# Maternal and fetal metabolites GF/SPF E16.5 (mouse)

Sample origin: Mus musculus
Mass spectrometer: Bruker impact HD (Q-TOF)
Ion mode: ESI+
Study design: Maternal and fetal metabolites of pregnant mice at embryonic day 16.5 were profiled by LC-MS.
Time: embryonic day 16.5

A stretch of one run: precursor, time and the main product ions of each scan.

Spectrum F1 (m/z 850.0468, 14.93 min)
246.922 (7), 350.960 (7), 411.943 (8), 452.947 (7), 574.629 (9), 675.973 (18), 807.936 (14), 807.999 (100), 809.001 (34), 850.045 (47)

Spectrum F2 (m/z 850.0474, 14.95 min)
411.929 (6), 431.954 (6), 451.947 (6), 472.805 (6), 641.730 (6), 675.964 (10), 804.908 (5), 807.999 (100), 809.004 (22), 850.046 (48)

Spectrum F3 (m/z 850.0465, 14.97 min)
245.934 (11), 451.948 (12), 469.966 (11), 543.935 (11), 675.987 (38), 695.979 (10), 807.999 (100), 808.979 (12), 809.020 (11), 850.051 (51)

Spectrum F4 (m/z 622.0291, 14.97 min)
267.941 (22), 269.930 (15), 288.922 (14), 290.002 (22), 425.862 (17), 439.024 (13), 476.003 (13), 549.301 (14), 580.367 (14), 622.031 (100)

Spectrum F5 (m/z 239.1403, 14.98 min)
98.974 (100), 116.986 (28), 140.002 (27), 158.996 (20), 159.016 (13), 159.949 (13), 173.982 (22), 177.005 (63), 196.948 (15), 221.978 (17)

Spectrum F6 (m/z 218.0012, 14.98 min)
98.974 (100), 100.942 (18), 132.957 (83), 133.961 (18), 142.954 (27), 150.968 (23), 155.973 (96), 173.985 (60), 174.965 (23), 192.977 (19)

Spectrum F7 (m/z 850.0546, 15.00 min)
227.919 (12), 359.938 (12), 431.939 (12), 523.961 (12), 543.968 (20), 563.975 (11), 675.979 (33), 807.995 (100), 809.002 (20), 850.055 (36)

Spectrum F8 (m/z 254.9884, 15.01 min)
132.958 (61), 142.952 (26), 155.971 (48), 171.985 (41), 172.987 (26), 173.959 (96), 174.969 (26), 191.972 (100), 209.979 (30), 214.990 (23)

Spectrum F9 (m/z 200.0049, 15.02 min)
98.975 (100), 116.984 (19), 118.969 (5), 133.960 (6), 134.997 (6), 156.975 (9), 157.974 (15), 158.992 (16), 159.942 (6), 175.983 (13)

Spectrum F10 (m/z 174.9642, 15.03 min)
90.945 (30), 98.973 (37), 100.943 (29), 111.985 (35), 132.957 (100), 142.954 (40), 149.957 (35), 150.967 (35), 155.971 (64), 173.078 (36)
